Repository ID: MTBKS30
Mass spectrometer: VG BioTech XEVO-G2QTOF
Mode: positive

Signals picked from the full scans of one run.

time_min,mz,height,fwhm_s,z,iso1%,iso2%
10.19,156.989,2.0e2,2,-,-,-
10.19,284.271,1.5e2,4,-,-,-
10.19,151.033,1.2e2,3,-,-,-
10.20,283.266,3.5e2,2,-,-,-
10.20,223.991,2.4e2,4,-,-,-
10.20,128.107,1.2e2,5,-,-,-
10.20,182.961,1.7e2,11,-,-,-
10.20,176.093,1.3e2,2,-,-,-
10.20,109.522,1.2e2,3,-,-,-
10.20,223.987,2.3e2,4,-,-,-
10.20,141.983,2.0e2,1,-,-,-
10.20,255.236,1.8e2,1,-,-,-
10.20,188.955,1.7e2,3,-,-,-
10.21,112.515,3.0e2,2,-,-,-
10.21,110.020,2.1e2,6,-,-,-
10.21,381.075,1.8e2,4,-,-,-
10.21,251.137,1.6e2,2,-,-,-
10.21,160.024,1.1e2,2,-,-,-
10.22,149.928,1.1e2,3,-,-,-
10.22,284.910,1.7e2,2,-,-,-
10.22,94.043,1.5e2,1,-,-,-
10.22,140.994,2.2e2,4,-,-,-
10.22,91.506,2.1e2,4,-,-,-
10.23,156.993,1.4e2,3,-,-,-
10.23,140.999,1.2e2,3,-,-,-
10.23,186.979,1.9e2,1,-,-,-
10.23,355.099,2.0e2,2,-,-,-
10.24,449.115,2.1e2,8,-,-,-
10.24,188.957,1.9e2,2,-,-,-
10.24,297.246,1.5e2,5,-,-,-
10.24,128.108,1.3e2,1,-,-,-
10.24,267.271,1.1e2,2,-,-,-
10.25,160.097,1.4e2,5,-,-,-
10.25,90.502,2.4e2,3,-,-,-
10.25,113.019,2.7e2,1,-,-,-
10.25,91.500,1.8e2,2,-,-,-
10.26,381.088,1.3e2,3,-,-,-
10.29,255.232,1.9e2,4,-,-,-
10.29,171.148,1.3e2,4,-,-,-
10.30,182.965,2.1e2,2,-,-,-
10.30,104.106,1.2e2,4,-,-,-
10.30,148.066,1.2e2,3,-,-,-
10.30,186.983,2.7e2,5,-,-,-
10.30,151.034,1.3e2,4,-,-,-
10.30,284.906,1.2e2,5,-,-,-
10.30,156.991,1.7e2,4,-,-,-
10.30,121.065,1.6e2,1,-,-,-
10.30,284.266,1.4e2,3,-,-,-
10.31,101.071,1.8e2,9,-,-,-
10.31,91.500,1.2e2,2,-,-,-
10.31,195.996,1.5e2,1,-,-,-
10.31,128.107,1.5e2,9,-,-,-
10.32,130.050,2.3e2,4,-,-,-
10.32,132.532,1.6e2,2,-,-,-
10.32,99.513,1.5e2,1,-,-,-
10.32,158.962,1.3e2,4,-,-,-
10.32,73.531,1.2e2,2,-,-,-
10.32,163.036,3.4e2,2,-,-,-
10.32,328.320,1.4e2,4,-,-,-
10.32,148.060,2.2e2,5,-,-,-
10.33,112.517,3.6e2,4,-,-,-
10.33,176.094,1.6e2,6,-,-,-
10.33,284.911,2.1e2,3,-,-,-
10.33,114.017,1.2e2,2,-,-,-
10.34,449.110,2.3e2,3,-,-,-
10.34,648.208,1.2e2,3,-,-,-
10.34,321.222,1.1e2,1,-,-,-
10.34,151.037,2.0e2,2,-,-,-
10.34,381.081,1.7e2,3,-,-,-
10.34,224.168,1.4e2,3,-,-,-
10.34,251.140,1.2e2,4,-,-,-
10.34,223.989,3.1e2,6,-,-,-
10.34,283.257,2.9e2,2,-,-,-
10.34,109.519,1.7e2,1,-,-,-
10.35,190.957,1.4e2,3,-,-,-
10.35,113.016,3.7e2,4,-,-,-
10.35,149.931,1.5e2,3,-,-,-
10.35,147.933,1.4e2,1,-,-,-
10.36,182.961,1.9e2,5,-,-,-
10.36,195.992,1.2e2,1,-,-,-
10.36,121.065,1.1e2,2,-,-,-
10.36,148.063,2.1e2,3,-,-,-
10.36,156.989,2.0e2,1,-,-,-
10.36,449.102,1.2e2,3,-,-,-
10.36,281.240,1.2e2,2,-,-,-
10.37,130.048,1.9e2,2,-,-,-
10.37,176.091,1.4e2,3,-,-,-
10.37,151.033,1.1e2,1,-,-,-
10.37,267.270,1.3e2,3,-,-,-
10.37,137.965,1.1e2,2,-,-,-
10.38,153.127,1.4e2,3,-,-,-
10.38,279.228,1.2e2,6,-,-,-
10.38,281.244,1.2e2,1,-,-,-
10.38,224.165,2.4e2,5,-,-,-
10.38,91.007,1.4e2,2,-,-,-
10.38,171.149,1.3e2,1,-,-,-
10.39,94.044,3.2e2,3,-,-,-
10.39,241.217,1.5e2,2,-,-,-
10.39,99.512,1.4e2,1,-,-,-
10.39,101.070,1.8e2,2,-,-,-
10.39,85.076,1.3e2,3,-,-,-
10.39,284.263,1.2e2,3,-,-,-
10.40,195.991,1.6e2,3,-,-,-
10.40,251.139,1.6e2,2,-,-,-
10.40,141.983,2.3e2,2,-,-,-
10.40,160.097,1.3e2,1,-,-,-
10.40,130.052,2.0e2,2,-,-,-
10.41,190.956,1.3e2,1,-,-,-
10.41,286.909,1.2e2,2,-,-,-
10.41,147.931,1.2e2,2,-,-,-
10.41,132.529,1.8e2,1,-,-,-
10.41,151.036,1.8e2,3,-,-,-
10.41,188.959,1.2e2,5,-,-,-
10.41,153.126,1.2e2,3,-,-,-
10.42,284.916,1.5e2,4,-,-,-
10.42,94.545,1.2e2,3,-,-,-
10.42,149.930,1.1e2,7,-,-,-
10.43,171.147,1.4e2,5,-,-,-
10.43,148.061,2.5e2,5,-,-,-
10.46,186.984,3.2e2,5,-,-,-
10.46,110.019,3.0e2,6,-,-,-
10.46,301.214,2.5e2,5,-,-,-
10.46,160.981,1.4e2,3,-,-,-
10.47,173.131,4.2e2,5,-,-,-
10.47,113.016,3.9e2,6,-,-,-
10.47,132.532,2.1e2,3,-,-,-
10.47,267.269,1.6e2,3,-,-,-
10.48,297.245,1.4e2,6,-,-,-
10.48,182.960,2.1e2,3,-,-,-
10.49,281.250,2.2e2,3,-,-,-
10.49,449.112,2.0e2,3,-,-,-
10.49,313.275,1.8e2,2,-,-,-
10.49,116.072,1.2e2,1,-,-,-
10.49,130.048,2.3e2,5,-,-,-
10.49,355.101,1.3e2,1,-,-,-
10.49,153.960,1.2e2,3,-,-,-
10.50,163.039,4.4e2,11,-,-,-
10.50,142.991,1.7e2,2,-,-,-
10.50,171.151,1.1e2,2,-,-,-
10.51,102.033,1.1e2,2,-,-,-
10.51,114.015,1.6e2,3,-,-,-
10.51,195.993,1.2e2,3,-,-,-
10.52,147.931,1.7e2,2,-,-,-
10.52,284.911,1.8e2,1,-,-,-
10.52,188.964,1.1e2,4,-,-,-
10.52,171.146,1.9e2,2,-,-,-
10.53,267.271,1.9e2,2,-,-,-
10.53,190.960,1.7e2,5,-,-,-
10.53,186.988,2.8e2,2,-,-,-
10.54,148.059,2.5e2,5,-,-,-
10.54,188.952,1.4e2,2,-,-,-
10.54,284.265,1.3e2,3,-,-,-
10.55,140.994,2.8e2,1,-,-,-
10.55,109.521,1.5e2,4,-,-,-
10.55,173.131,1.2e2,1,-,-,-
10.55,142.126,1.2e2,2,-,-,-
10.56,156.991,2.8e2,4,-,-,-
10.56,101.071,2.1e2,7,-,-,-
10.56,158.964,1.1e2,5,-,-,-
10.56,90.502,3.6e2,2,-,-,-
10.57,110.019,2.6e2,1,-,-,-
10.57,140.997,1.4e2,2,-,-,-
10.58,130.049,1.6e2,1,-,-,-
10.58,355.105,2.0e2,1,-,-,-
10.58,255.234,1.9e2,2,-,-,-
10.58,449.115,1.8e2,2,-,-,-
10.58,353.087,1.5e2,3,-,-,-
10.59,111.117,1.4e2,6,-,-,-
10.59,223.988,3.6e2,6,-,-,-
10.59,149.931,2.2e2,2,-,-,-
10.60,188.958,2.6e2,5,-,-,-
10.60,132.532,1.7e2,1,-,-,-
10.60,190.956,2.0e2,6,-,-,-
10.60,94.045,1.5e2,2,-,-,-
10.61,281.244,1.7e2,4,-,-,-
10.61,255.229,2.7e2,4,-,-,-
10.61,173.130,1.2e2,3,-,-,-
10.64,148.060,1.4e2,4,-,-,-
10.64,142.121,3.2e2,4,1,13,-
10.64,284.908,2.0e2,4,-,-,-
10.65,178.992,1.2e2,5,-,-,-
10.66,112.518,3.9e2,11,-,-,-
10.66,160.983,1.8e2,2,-,-,-
10.66,255.232,1.7e2,2,-,-,-
10.67,114.017,1.6e2,2,-,-,-
10.67,102.128,1.2e2,5,-,-,-
10.67,223.990,2.9e2,2,-,-,-
10.67,174.957,1.3e2,7,-,-,-
10.68,163.042,1.2e2,3,-,-,-
10.68,267.276,1.1e2,2,-,-,-
10.68,131.533,2.8e2,2,-,-,-
10.68,171.150,1.8e2,3,-,-,-
10.69,186.981,3.9e2,8,-,-,-
10.70,149.935,1.2e2,1,-,-,-
10.70,185.988,1.2e2,4,-,-,-
10.70,224.172,1.2e2,3,-,-,-
10.70,140.998,2.2e2,1,-,-,-
10.70,110.022,1.6e2,3,-,-,-
10.70,128.108,1.1e2,3,-,-,-
10.70,141.984,3.2e2,1,-,-,-
10.70,297.245,1.5e2,2,-,-,-
10.70,143.959,1.2e2,2,-,-,-
10.71,267.266,2.0e2,5,-,-,-
10.72,90.509,3.4e2,2,-,-,-
10.72,90.502,3.3e2,2,-,-,-
10.72,131.533,3.1e2,3,-,-,-
10.72,140.994,2.4e2,4,-,-,-
10.72,158.962,1.4e2,1,-,-,-
10.72,130.049,1.2e2,5,-,-,-
10.72,147.931,2.0e2,2,-,-,-
10.72,149.929,1.4e2,1,-,-,-
10.72,169.088,1.4e2,2,-,-,-
10.72,255.229,2.0e2,2,-,-,-
10.72,99.511,1.8e2,2,-,-,-
10.72,85.079,1.4e2,1,-,-,-
10.72,142.990,1.2e2,3,-,-,-
10.73,91.503,4.0e2,1,-,-,-
10.73,112.518,3.8e2,6,-,-,-
10.73,223.988,3.0e2,4,-,-,-
10.73,156.990,2.7e2,1,-,-,-
10.73,284.912,2.6e2,8,-,-,-
10.73,255.239,1.2e2,3,-,-,-
10.73,113.016,4.0e2,6,-,-,-
10.73,141.982,1.6e2,2,-,-,-
10.73,114.018,1.3e2,2,-,-,-
10.74,186.979,2.9e2,6,-,-,-
10.74,132.531,1.2e2,6,-,-,-
10.75,284.909,2.9e2,1,-,-,-
10.75,91.008,1.3e2,1,-,-,-
10.76,147.926,1.3e2,2,-,-,-
10.77,255.231,2.2e2,2,-,-,-
10.77,182.963,1.3e2,2,-,-,-
10.77,99.512,1.2e2,3,-,-,-
10.81,139.983,1.3e2,4,-,-,-
10.81,265.254,1.2e2,3,-,-,-
10.82,268.274,2.3e2,2,-,-,-
10.82,607.244,2.2e2,3,-,-,-
10.82,171.148,2.1e2,3,-,-,-
10.82,606.245,1.4e2,3,-,-,-
10.82,607.256,2.0e2,5,-,-,-
10.82,173.133,1.4e2,3,-,-,-
10.82,255.205,1.2e2,1,-,-,-
10.82,284.913,1.2e2,4,-,-,-
10.82,249.259,1.8e2,2,-,-,-
10.83,524.372,1.3e2,2,-,-,-
10.83,113.014,1.6e2,4,-,-,-
10.83,319.286,1.2e2,3,-,-,-
10.84,255.234,3.4e2,5,-,-,-
10.84,299.251,1.9e2,1,-,-,-
10.84,301.216,1.5e2,2,-,-,-
10.84,153.140,1.1e2,2,-,-,-
10.85,407.338,1.1e2,2,-,-,-
10.85,355.104,1.1e2,2,-,-,-
10.86,265.251,3.5e2,2,-,-,-
10.86,353.086,2.4e2,2,-,-,-
10.86,171.144,2.0e2,3,-,-,-
10.86,263.234,1.7e2,6,-,-,-
10.86,279.092,1.6e2,1,-,-,-
10.86,553.432,1.3e2,3,-,-,-
10.86,679.434,1.2e2,5,-,-,-
10.87,284.270,4.4e2,3,-,-,-
10.87,153.127,4.0e2,3,-,-,-
10.87,547.359,3.8e2,10,-,-,-
10.87,280.263,2.6e2,3,-,-,-
10.87,182.960,1.9e2,2,-,-,-
10.87,102.127,1.6e2,2,-,-,-
10.87,333.303,1.5e2,2,-,-,-
10.87,275.252,1.3e2,3,-,-,-
10.87,143.123,1.2e2,2,-,-,-
10.87,460.313,1.1e2,2,-,-,-
10.87,173.132,1.1e2,3,-,-,-
10.87,171.152,2.9e2,6,-,-,-
10.87,255.212,1.5e2,6,-,-,-
10.87,245.226,1.4e2,3,-,-,-
10.87,139.112,1.3e2,5,-,-,-
10.87,679.460,1.3e2,3,-,-,-
10.87,321.220,1.2e2,2,-,-,-
10.88,128.106,2.7e2,2,-,-,-
10.88,445.123,1.9e2,3,-,-,-
10.88,223.982,1.9e2,3,-,-,-
10.88,509.397,1.6e2,3,-,-,-
10.88,639.158,1.5e2,3,-,-,-
10.88,225.166,1.4e2,4,-,-,-
10.88,184.985,1.1e2,3,-,-,-
10.89,449.112,3.8e2,3,-,-,-
10.89,285.278,2.0e2,3,-,-,-
10.89,415.277,2.0e2,3,-,-,-
10.89,111.519,1.9e2,3,-,-,-
10.89,240.154,1.6e2,3,-,-,-
10.89,254.154,1.5e2,2,-,-,-
10.89,501.098,1.4e2,1,-,-,-
10.89,153.132,3.5e2,2,-,-,-
10.89,465.382,2.9e2,6,-,-,-
10.89,381.084,2.7e2,7,-,-,-
10.89,163.038,2.2e2,8,-,-,-
10.89,723.460,2.1e2,5,-,-,-
10.89,177.055,1.7e2,2,-,-,-
10.89,509.404,1.6e2,4,-,-,-
10.89,466.384,1.6e2,3,-,-,-
10.89,256.241,1.2e2,5,-,-,-
10.90,482.402,3.7e2,4,-,-,-
10.90,411.216,3.6e2,3,-,-,-
10.90,547.369,2.6e2,2,-,-,-
10.90,635.414,1.8e2,8,-,-,-
10.90,239.236,1.3e2,5,-,-,-
10.90,102.090,1.2e2,3,-,-,-
10.90,139.988,1.2e2,6,-,-,-
10.91,249.256,3.8e2,4,-,-,-
10.91,282.249,2.8e2,6,-,-,-
10.91,199.210,1.8e2,8,-,-,-
10.91,767.504,1.5e2,5,-,-,-
10.91,158.154,1.5e2,17,-,-,-
10.91,182.966,1.2e2,2,-,-,-
10.91,223.989,3.0e2,10,-,-,-
10.91,373.262,2.9e2,5,-,-,-
10.91,235.206,2.5e2,2,-,-,-
10.91,422.391,1.7e2,8,-,-,-
10.91,518.367,1.6e2,6,-,-,-
10.91,123.116,1.6e2,8,-,-,-
10.91,505.324,1.3e2,3,-,-,-
10.92,378.348,2.7e2,3,-,-,-
10.92,241.215,2.0e2,12,-,-,-
10.92,110.522,2.0e2,4,-,-,-
10.92,97.100,1.8e2,5,-,-,-
10.92,173.132,1.6e2,6,-,-,-
10.92,95.085,1.5e2,7,-,-,-
10.92,250.260,1.3e2,4,-,-,-
10.92,509.415,1.2e2,6,-,-,-
10.93,438.379,4.4e2,6,-,-,-
10.93,570.464,2.9e2,12,-,-,-
10.93,227.200,2.2e2,7,-,-,-
10.93,269.249,1.9e2,2,-,-,-
10.93,137.131,1.7e2,7,-,-,-
10.93,381.254,1.3e2,6,-,-,-
10.93,459.326,3.9e2,5,-,-,-
10.93,422.380,3.0e2,5,-,-,-
10.93,466.420,2.5e2,7,-,-,-
10.93,299.205,2.4e2,6,-,-,-
10.93,383.256,2.4e2,8,-,-,-
10.93,614.493,2.1e2,6,-,-,-
10.93,382.255,2.1e2,4,-,-,-
10.93,213.183,1.5e2,8,-,-,-
10.93,221.154,1.4e2,5,-,-,-
10.96,394.354,2.7e2,5,-,-,-
10.96,547.354,2.6e2,7,-,-,-
10.96,341.211,2.0e2,10,-,-,-
10.96,182.983,1.9e2,15,-,-,-
10.96,352.324,1.6e2,5,-,-,-
10.96,167.106,1.6e2,5,-,-,-
10.96,321.211,1.6e2,4,-,-,-
10.96,510.444,1.4e2,7,-,-,-
10.96,284.909,1.4e2,15,-,-,-
10.96,289.179,1.3e2,11,-,-,-
10.96,327.238,1.3e2,11,-,-,-
10.96,89.504,1.2e2,11,-,-,-
10.97,482.407,4.0e2,6,1,30,-
10.97,591.388,3.3e2,9,1,36,-
10.97,526.430,2.5e2,5,-,-,-
10.97,146.979,2.4e2,6,-,-,-
10.97,391.287,2.0e2,9,-,-,-
10.97,333.305,2.0e2,10,-,-,-
10.97,511.271,1.2e2,14,-,-,-
10.97,447.097,1.2e2,7,-,-,-
10.99,615.398,3.5e2,8,-,-,-
10.99,371.249,3.3e2,7,-,-,-
10.99,421.345,2.9e2,8,-,-,-
10.99,249.255,2.5e2,7,-,-,-
10.99,89.507,1.5e2,5,-,-,-
10.99,451.283,1.4e2,5,-,-,-
10.99,323.179,1.3e2,6,-,-,-
11.00,295.227,2.3e2,7,-,-,-
11.00,163.112,2.2e2,5,-,-,-
11.00,279.092,2.1e2,30,-,-,-
11.00,679.441,2.0e2,4,-,-,-
11.00,170.098,1.7e2,7,-,-,-
11.00,382.240,1.6e2,7,-,-,-
11.00,422.356,1.3e2,8,-,-,-
11.00,267.158,1.3e2,2,-,-,-
11.00,135.081,1.3e2,14,-,-,-
11.00,177.055,1.1e2,6,-,-,-
11.01,315.193,3.9e2,9,-,-,-
11.01,124.085,2.8e2,6,-,-,-
11.01,100.075,2.4e2,9,-,-,-
11.01,299.201,1.7e2,7,-,-,-
11.01,245.118,1.4e2,3,-,-,-
11.01,565.150,1.4e2,5,-,-,-
11.02,297.250,3.3e2,12,-,-,-
11.02,189.959,2.1e2,19,-,-,-
11.02,235.140,1.6e2,8,-,-,-
11.02,702.537,1.1e2,13,-,-,-
11.04,153.125,2.2e2,8,-,-,-
11.04,251.190,2.0e2,7,-,-,-
11.04,200.127,1.9e2,10,-,-,-
11.04,353.208,1.8e2,14,-,-,-
11.04,570.456,1.6e2,8,-,-,-
11.04,293.213,1.6e2,10,-,-,-
11.04,184.990,1.6e2,10,-,-,-
11.04,279.159,1.3e2,8,-,-,-
11.04,139.988,1.3e2,8,-,-,-
11.04,293.203,1.2e2,8,-,-,-
